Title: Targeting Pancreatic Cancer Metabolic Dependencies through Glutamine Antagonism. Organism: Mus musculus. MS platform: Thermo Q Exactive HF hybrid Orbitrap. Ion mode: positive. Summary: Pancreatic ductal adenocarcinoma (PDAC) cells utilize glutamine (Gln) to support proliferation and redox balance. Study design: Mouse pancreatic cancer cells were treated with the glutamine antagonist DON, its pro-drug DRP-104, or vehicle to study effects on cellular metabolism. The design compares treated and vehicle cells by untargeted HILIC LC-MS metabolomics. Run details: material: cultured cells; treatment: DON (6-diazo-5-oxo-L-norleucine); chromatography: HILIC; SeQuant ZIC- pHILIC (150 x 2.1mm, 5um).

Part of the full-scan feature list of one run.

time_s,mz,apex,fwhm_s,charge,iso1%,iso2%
885,134.045,3.5e4,23,-,-,-
885,706.365,3.3e4,9,-,-,-
886,104.146,1.9e5,8,-,-,-
886,121.885,1.3e5,16,-,-,-
886,617.822,7.9e4,17,2,56,-
886,487.544,7.8e4,20,-,-,-
886,78.013,4.4e4,30,-,-,-
886,121.896,3.6e4,14,-,-,-
886,77.992,3.3e4,24,-,-,-
887,77.996,1.2e5,7,-,-,-
887,617.948,1.1e5,11,-,-,-
887,77.984,5.0e4,12,-,-,-
887,617.695,4.9e4,13,-,-,-
887,121.930,4.2e4,24,-,-,-
887,171.138,4.1e4,16,-,-,-
887,706.225,3.6e4,20,-,-,-
889,121.887,1.4e5,13,-,-,-
889,121.909,1.0e5,4,-,-,-
889,121.865,9.5e4,8,-,-,-
889,78.020,8.5e4,5,-,-,-
889,103.877,7.4e4,18,-,-,-
889,104.339,7.3e4,5,-,-,-
889,657.120,6.8e4,21,-,-,-
889,78.030,4.3e4,12,-,-,-
889,104.432,3.7e4,13,-,-,-
889,103.784,3.6e4,24,-,-,-
890,77.997,7.2e4,5,-,-,-
890,103.857,5.7e4,20,-,-,-
890,651.113,4.9e4,14,-,-,-
890,104.358,4.7e4,16,-,-,-
890,906.305,4.5e4,10,-,-,-
890,77.993,4.3e4,13,-,-,-
890,78.010,3.8e4,26,-,-,-
890,346.124,3.5e4,9,-,-,-
890,77.998,3.3e4,20,-,-,-
891,88.076,1.9e5,328,-,-,-
891,308.080,1.4e5,13,2,34,-
891,121.907,1.4e5,8,-,-,-
891,121.863,1.4e5,8,-,-,-
891,618.072,5.8e4,22,-,-,-
891,78.029,5.7e4,9,-,-,-
891,231.043,5.2e4,14,-,-,-
891,77.984,4.7e4,18,-,-,-
891,212.206,3.9e4,33,-,-,-
893,250.050,2.1e5,30,-,-,-
893,78.018,1.4e5,8,-,-,-
893,103.856,1.2e5,16,-,-,-
893,77.995,1.1e5,12,-,-,-
893,78.007,1.1e5,12,-,-,-
893,484.115,6.2e4,17,-,-,-
893,84.045,5.9e4,26,-,-,-
893,121.930,5.1e4,17,-,-,-
893,121.841,5.1e4,12,-,-,-
893,355.073,3.8e4,16,-,-,-
894,104.069,1.6e5,10,-,-,-
894,519.177,7.7e4,24,-,-,-
894,104.122,7.0e4,17,-,-,-
894,824.244,6.4e4,14,-,-,-
894,78.029,5.5e4,24,-,-,-
894,104.092,5.4e4,25,-,-,-
894,109.076,5.1e4,14,-,-,-
895,212.039,1.4e5,24,-,-,-
895,121.909,1.1e5,8,-,-,-
895,168.069,9.9e4,8,-,-,-
895,487.548,8.0e4,12,-,-,-
895,105.954,7.5e4,331,-,-,-
895,121.888,6.0e4,17,-,-,-
895,228.196,5.6e4,17,-,-,-
895,423.181,5.6e4,22,-,-,-
895,78.020,4.8e4,16,-,-,-
895,121.891,4.6e4,16,-,-,-
895,121.868,4.5e4,16,-,-,-
895,236.072,4.4e4,33,-,-,-
895,444.030,4.1e4,16,-,-,-
895,709.934,3.6e4,8,-,-,-
895,399.143,3.5e4,29,-,-,-
897,259.092,1.8e5,13,-,-,-
897,121.886,1.5e5,12,-,-,-
897,78.018,1.1e5,7,-,-,-
897,121.864,1.1e5,20,-,-,-
897,235.080,7.7e4,39,-,-,-
897,488.189,6.5e4,11,-,-,-
897,121.892,4.7e4,18,-,-,-
897,427.094,4.6e4,21,-,-,-
897,78.009,4.3e4,5,-,-,-
897,121.879,3.5e4,22,-,-,-
897,121.899,3.4e4,28,-,-,-
898,77.995,1.3e5,12,-,-,-
898,121.908,1.2e5,22,-,-,-
898,78.007,9.0e4,6,-,-,-
898,104.359,8.6e4,5,-,-,-
898,105.130,4.2e4,24,-,-,-
899,212.040,1.3e5,8,-,-,-
899,320.108,4.3e4,13,-,-,-
900,206.152,2.2e5,21,2,21,-
900,212.151,1.4e5,17,-,-,-
900,121.884,1.1e5,7,-,-,-
900,168.069,9.5e4,12,-,-,-
900,78.017,7.8e4,5,-,-,-
900,104.072,6.5e4,17,-,-,-
